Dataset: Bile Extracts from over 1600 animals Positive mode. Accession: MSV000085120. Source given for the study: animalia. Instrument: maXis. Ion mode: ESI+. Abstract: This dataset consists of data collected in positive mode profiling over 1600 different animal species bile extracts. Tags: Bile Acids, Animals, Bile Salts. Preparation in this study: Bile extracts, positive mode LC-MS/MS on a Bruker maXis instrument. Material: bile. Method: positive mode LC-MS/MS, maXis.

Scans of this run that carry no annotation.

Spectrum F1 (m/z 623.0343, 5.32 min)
BEGIN PEAKS
#1 269.9320/595
#2 287.9510/507
#3 289.9399/531
#4 291.9373/532
#5 331.9508/1126
#6 333.9416/492
#7 351.9580/1181
#8 353.9640/487
#9 393.9708/2926
#10 413.9746/1482
#11 415.9705/1360
#12 455.9886/2057
#13 457.9810/825
#14 475.9925/2278
#15 477.9232/546
#16 477.9910/4305
#17 478.9871/577
#18 540.0053/9951
#19 541.0070/831
#20 558.0204/3805
#21 559.0189/631
#22 623.0310/9999
END PEAKS

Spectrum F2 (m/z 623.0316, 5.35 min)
BEGIN PEAKS
#1 204.9748/507
#2 269.9368/583
#3 282.2787/571
#4 287.9454/579
#5 289.9405/651
#6 331.9514/1208
#7 333.9489/535
#8 351.9577/842
#9 353.9601/662
#10 373.9602/571
#11 393.9677/2633
#12 413.9773/1656
#13 415.9725/1212
#14 455.9874/2135
#15 457.9915/712
#16 475.9940/2270
#17 477.9893/4025
#18 478.9850/590
#19 540.0048/9999
#20 541.0172/1299
#21 558.0157/3686
#22 623.0344/9039
END PEAKS

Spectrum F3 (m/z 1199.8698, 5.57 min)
BEGIN PEAKS
#1 357.2762/566
#2 415.2793/9999
#3 416.2837/2702
#4 417.2871/442
#5 433.2901/3125
#6 434.2943/850
#7 807.5718/507
END PEAKS

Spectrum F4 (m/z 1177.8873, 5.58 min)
BEGIN PEAKS
#1 339.2673/346
#2 357.2763/9999
#3 358.2796/2697
#4 359.2824/357
#5 375.2872/1161
#6 376.2914/319
END PEAKS

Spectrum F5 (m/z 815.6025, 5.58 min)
BEGIN PEAKS
#1 319.2387/378
#2 337.2502/943
#3 357.2777/341
#4 369.2762/9999
#5 370.2800/2695
#6 371.2807/398
#7 387.2866/4814
#8 388.2908/1308
#9 391.2433/666
END PEAKS

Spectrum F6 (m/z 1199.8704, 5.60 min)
BEGIN PEAKS
#1 415.2800/9999
#2 416.2814/2932
#3 417.2881/489
#4 433.2925/2505
#5 434.2933/633
#6 807.5725/1369
#7 808.5805/573
END PEAKS

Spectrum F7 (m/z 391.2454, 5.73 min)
BEGIN PEAKS
#1 138.0234/513
#2 184.0763/404
#3 240.2645/2419
#4 241.2812/505
#5 341.2099/327
#6 346.2361/1097
#7 355.2658/421
#8 371.2534/1847
#9 372.2531/637
#10 389.2647/9999
#11 391.2496/2290
END PEAKS

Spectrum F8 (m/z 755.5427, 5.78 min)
BEGIN PEAKS
#1 184.0720/321
#2 331.2611/407
#3 371.2502/390
#4 387.2476/445
#5 388.2497/537
#6 389.2637/9999
#7 390.2668/2439
#8 391.2433/1126
#9 417.2570/468
#10 419.2830/313
END PEAKS

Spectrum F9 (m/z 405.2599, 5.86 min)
BEGIN PEAKS
#1 107.0856/951
#2 109.0996/734
#3 123.1145/768
#4 132.0806/912
#5 138.0226/685
#6 145.1037/975
#7 146.1008/1009
#8 147.1160/1844
#9 161.1352/831
#10 173.1290/1072
#11 184.0768/1772
#12 228.1857/724
#13 255.2137/710
#14 276.2274/705
#15 291.2672/738
#16 318.2695/671
#17 348.2509/1405
#18 369.2644/898
#19 384.3208/768
#20 385.3403/869
#21 403.2371/1135
#22 405.2569/9999
END PEAKS

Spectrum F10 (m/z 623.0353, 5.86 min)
BEGIN PEAKS
#1 125.9934/628
#2 184.0738/2814
#3 245.9326/641
#4 269.9363/571
#5 287.9447/641
#6 289.9435/1014
#7 331.9557/1171
#8 351.9503/884
#9 353.9556/575
#10 393.9709/2696
#11 413.9805/1423
#12 415.9724/1464
#13 455.9871/1663
#14 457.9791/678
#15 475.9922/2244
#16 477.9918/4139
#17 478.9806/625
#18 539.8864/625
#19 540.0066/9999
#20 541.0153/827
#21 558.0197/3261
#22 623.0320/8600
END PEAKS

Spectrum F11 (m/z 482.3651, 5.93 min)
BEGIN PEAKS
#1 104.1067/4558
#2 105.1099/350
#3 124.9982/1608
#4 145.1013/460
#5 184.0726/9999
#6 185.0754/618
#7 199.1415/307
#8 202.0675/779
#9 213.1631/490
#10 253.1964/409
#11 255.2074/307
#12 311.2541/345
#13 379.2949/765
#14 411.3186/1079
#15 412.3303/323
#16 429.3311/388
END PEAKS

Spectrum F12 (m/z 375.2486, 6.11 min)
BEGIN PEAKS
#1 105.0654/457
#2 131.0846/445
#3 135.1167/489
#4 137.1290/476
#5 145.1005/687
#6 149.1319/457
#7 155.0783/440
#8 161.1001/498
#9 173.1344/608
#10 183.1173/459
#11 185.1299/598
#12 213.1658/755
#13 227.1731/484
#14 239.1838/415
#15 247.1711/442
#16 254.1965/716
#17 255.2058/596
#18 355.2596/1045
#19 356.2675/420
#20 359.3395/415
#21 373.2383/669
#22 375.2487/9999
END PEAKS

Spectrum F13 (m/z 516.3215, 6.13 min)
BEGIN PEAKS
#1 95.0841/392
#2 104.1048/4804
#3 105.0749/456
#4 124.9990/2070
#5 140.0375/404
#6 145.0986/384
#7 163.1600/384
#8 184.0275/531
#9 184.0714/9999
#10 185.0682/545
#11 189.1672/462
#12 215.1819/417
#13 216.0694/451
#14 229.1917/614
#15 310.3063/368
#16 367.3310/423
#17 457.2688/351
#18 459.2767/1158
#19 463.2914/431
#20 465.2928/608
#21 480.3415/368
#22 516.3206/2556
END PEAKS

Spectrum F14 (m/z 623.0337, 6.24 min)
BEGIN PEAKS
#1 184.0711/1565
#2 287.9433/716
#3 289.9490/538
#4 331.9571/1585
#5 333.9496/587
#6 351.9611/1172
#7 352.9491/738
#8 371.9628/675
#9 393.9179/533
#10 393.9716/3068
#11 413.9734/1275
#12 415.9659/1472
#13 455.9859/2019
#14 457.9838/764
#15 475.9927/2279
#16 477.0012/583
#17 477.9902/3651
#18 478.9839/672
#19 540.0074/9999
#20 541.0080/1465
#21 558.0107/3724
#22 623.0291/9325
END PEAKS

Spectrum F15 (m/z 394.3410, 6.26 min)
BEGIN PEAKS
#1 95.0809/632
#2 105.0714/733
#3 108.0770/783
#4 114.0676/1730
#5 119.0787/695
#6 126.0631/1466
#7 131.0865/1041
#8 145.0945/674
#9 147.0805/629
#10 192.1339/614
#11 202.0617/1285
#12 254.2844/2024
#13 333.3126/1196
#14 360.3029/751
#15 361.3185/1068
#16 362.3120/9306
#17 363.3194/2424
#18 375.3694/792
#19 376.3311/2876
#20 377.3418/950
#21 392.3305/982
#22 394.3410/9999
END PEAKS

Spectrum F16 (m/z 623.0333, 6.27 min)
BEGIN PEAKS
#1 184.0731/2525
#2 274.9246/587
#3 287.9466/782
#4 289.9427/1165
#5 290.9192/584
#6 291.9333/543
#7 331.9548/1437
#8 351.9597/958
#9 353.9536/580
#10 373.9513/624
#11 393.9692/1705
#12 395.9664/595
#13 413.9754/2238
#14 415.9710/1962
#15 455.9819/2133
#16 457.9863/843
#17 475.9952/2328
#18 477.9897/4404
#19 540.0032/9999
#20 541.0048/1248
#21 558.0168/3666
#22 623.0316/9610
END PEAKS

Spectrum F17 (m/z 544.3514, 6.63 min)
BEGIN PEAKS
#1 104.1069/9931
#2 105.1107/460
#3 125.0001/2802
#4 184.0726/9999
#5 185.0775/584
#6 508.3671/358
#7 544.3515/2644
END PEAKS

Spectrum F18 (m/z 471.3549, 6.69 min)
BEGIN PEAKS
#1 130.0608/1708
#2 146.0598/737
#3 158.0598/9452
#4 159.0626/1660
#5 160.0724/1237
#6 172.0716/958
#7 175.0879/2098
#8 176.0850/811
#9 184.0713/3359
#10 268.3021/1020
#11 280.3017/870
#12 294.3156/1028
#13 326.3028/3103
#14 327.3079/1061
#15 338.3083/1395
#16 425.3483/9462
#17 426.3217/949
#18 426.3542/1578
#19 427.3604/970
#20 436.3328/1049
#21 469.3324/740
#22 471.3569/9999
END PEAKS

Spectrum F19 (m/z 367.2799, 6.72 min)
BEGIN PEAKS
#1 95.0828/327
#2 126.0660/426
#3 131.0864/319
#4 133.1008/503
#5 139.0726/1064
#6 155.0875/374
#7 159.1152/330
#8 166.1602/308
#9 184.0675/451
#10 262.2092/492
#11 263.2099/401
#12 295.3302/371
#13 296.3296/300
#14 307.3074/525
#15 322.3104/412
#16 336.3299/3008
#17 337.3357/1001
#18 350.3512/371
#19 364.3311/2131
#20 365.2564/597
#21 365.3336/6103
#22 367.2820/9999
END PEAKS

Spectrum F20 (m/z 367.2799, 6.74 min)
BEGIN PEAKS
#1 95.0845/434
#2 105.0675/466
#3 119.0827/410
#4 121.0619/315
#5 126.0667/345
#6 133.1028/285
#7 135.1086/342
#8 153.1288/334
#9 163.1075/380
#10 165.0863/423
#11 184.0733/657
#12 236.1960/439
#13 242.2047/307
#14 262.2142/590
#15 263.2250/512
#16 336.3329/1877
#17 337.3379/1188
#18 338.3493/307
#19 351.2949/285
#20 364.3282/1665
#21 365.3327/4160
#22 367.2785/9999
END PEAKS

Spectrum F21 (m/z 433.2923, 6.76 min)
BEGIN PEAKS
#1 95.0842/1431
#2 152.0834/1078
#3 154.0981/1306
#4 161.1300/893
#5 175.1486/673
#6 184.0717/1761
#7 225.1594/871
#8 241.1979/820
#9 332.1986/886
#10 349.2040/702
#11 364.2826/651
#12 364.3323/1633
#13 400.3238/879
#14 402.3443/9999
#15 403.3429/3274
#16 404.3589/1401
#17 416.3562/695
#18 417.3754/2956
#19 418.3702/625
#20 431.2804/1288
#21 431.4008/695
#22 433.2908/6342
END PEAKS

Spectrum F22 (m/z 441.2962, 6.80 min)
BEGIN PEAKS
#1 95.0829/373
#2 105.0737/407
#3 114.0644/434
#4 125.0026/352
#5 141.0409/364
#6 145.0893/349
#7 157.1012/358
#8 159.1154/346
#9 184.0718/1964
#10 185.0721/388
#11 186.1086/401
#12 202.0457/291
#13 209.0959/340
#14 216.0703/370
#15 273.1890/307
#16 282.1516/346
#17 341.3194/452
#18 408.3650/626
#19 438.3639/313
#20 439.2354/510
#21 439.3696/565
#22 441.2971/9999
END PEAKS

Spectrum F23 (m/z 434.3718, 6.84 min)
BEGIN PEAKS
#1 364.3313/312
#2 369.2373/1726
#3 370.2314/601
#4 378.3473/2793
#5 379.3490/676
#6 401.2613/743
#7 402.3446/9999
#8 403.3477/2411
#9 404.3630/466
#10 432.3782/320
#11 434.3725/3513
END PEAKS

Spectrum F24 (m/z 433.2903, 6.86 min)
BEGIN PEAKS
#1 184.0720/406
#2 364.3316/415
#3 369.2364/6874
#4 370.2404/1776
#5 378.3459/2258
#6 379.3497/864
#7 401.2657/2428
#8 402.3452/9999
#9 403.2839/347
#10 403.3483/2610
#11 404.3558/529
#12 431.2774/339
#13 433.2897/2641
END PEAKS

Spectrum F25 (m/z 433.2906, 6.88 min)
BEGIN PEAKS
#1 229.1195/436
#2 369.2375/9999
#3 370.2408/2313
#4 371.2437/453
#5 378.3352/1030
#6 401.2616/3115
#7 402.2700/947
#8 402.3462/3991
#9 403.3491/950
#10 404.3572/347
#11 431.2777/419
#12 433.2891/3869
END PEAKS

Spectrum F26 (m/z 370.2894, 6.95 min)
BEGIN PEAKS
#1 107.0821/589
#2 119.0876/490
#3 137.0599/507
#4 147.1152/554
#5 161.1295/380
#6 184.0730/9999
#7 185.0738/1121
#8 199.1424/366
#9 203.1814/468
#10 249.1770/369
#11 255.2008/415
#12 272.2331/475
#13 276.1334/366
#14 276.2261/578
#15 277.1874/986
#16 290.2414/458
#17 315.2676/554
#18 324.3670/621
#19 336.3333/571
#20 351.2923/390
#21 368.2854/667
#22 368.3089/788
END PEAKS

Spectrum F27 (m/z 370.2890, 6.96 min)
BEGIN PEAKS
#1 95.0867/787
#2 114.0485/664
#3 121.0983/723
#4 129.0631/2029
#5 130.0744/555
#6 133.1053/832
#7 134.1104/569
#8 149.1407/591
#9 161.1358/628
#10 179.1826/487
#11 184.0036/591
#12 184.0722/9999
#13 185.0794/1010
#14 187.1442/560
#15 199.1449/564
#16 215.1820/760
#17 253.1909/632
#18 290.2487/1014
#19 355.2562/578
#20 368.2065/614
#21 368.2284/901
#22 368.2855/851
END PEAKS

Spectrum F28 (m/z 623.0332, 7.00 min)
BEGIN PEAKS
#1 184.0743/854
#2 204.9716/479
#3 289.9409/1036
#4 329.9535/583
#5 331.9539/1280
#6 351.9569/1268
#7 353.9562/576
#8 393.9662/1941
#9 411.9833/572
#10 413.9770/1338
#11 415.9708/1633
#12 416.9543/537
#13 455.9871/2122
#14 457.9811/916
#15 475.9978/2510
#16 477.9904/3370
#17 539.9086/563
#18 540.0031/9999
#19 541.0083/1169
#20 558.0121/2942
#21 559.0153/672
#22 623.0332/8715
END PEAKS

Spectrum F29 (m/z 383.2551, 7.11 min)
BEGIN PEAKS
#1 105.0606/2779
#2 107.0871/2546
#3 109.1001/1781
#4 117.0669/2131
#5 119.0749/2596
#6 121.1010/2097
#7 124.9962/2529
#8 131.0861/1831
#9 150.1330/2131
#10 157.1028/3828
#11 161.1389/3529
#12 173.1311/3445
#13 175.1111/1781
#14 184.0473/2080
#15 184.0727/5077
#16 199.1378/2895
#17 201.1665/1980
#18 223.1496/2230
#19 249.1754/2413
#20 253.1958/1931
#21 381.2828/4460
#22 383.2562/9999
END PEAKS

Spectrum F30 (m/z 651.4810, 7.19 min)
BEGIN PEAKS
#1 184.0708/803
#2 325.2703/482
#3 335.2586/329
#4 337.2320/6498
#5 338.2368/1437
#6 338.2740/635
#7 339.2494/304
#8 343.1868/478
#9 344.1969/458
#10 349.2100/9999
#11 350.2099/1451
#12 361.1982/407
#13 369.2993/307
#14 649.4131/377
#15 649.4968/357
END PEAKS
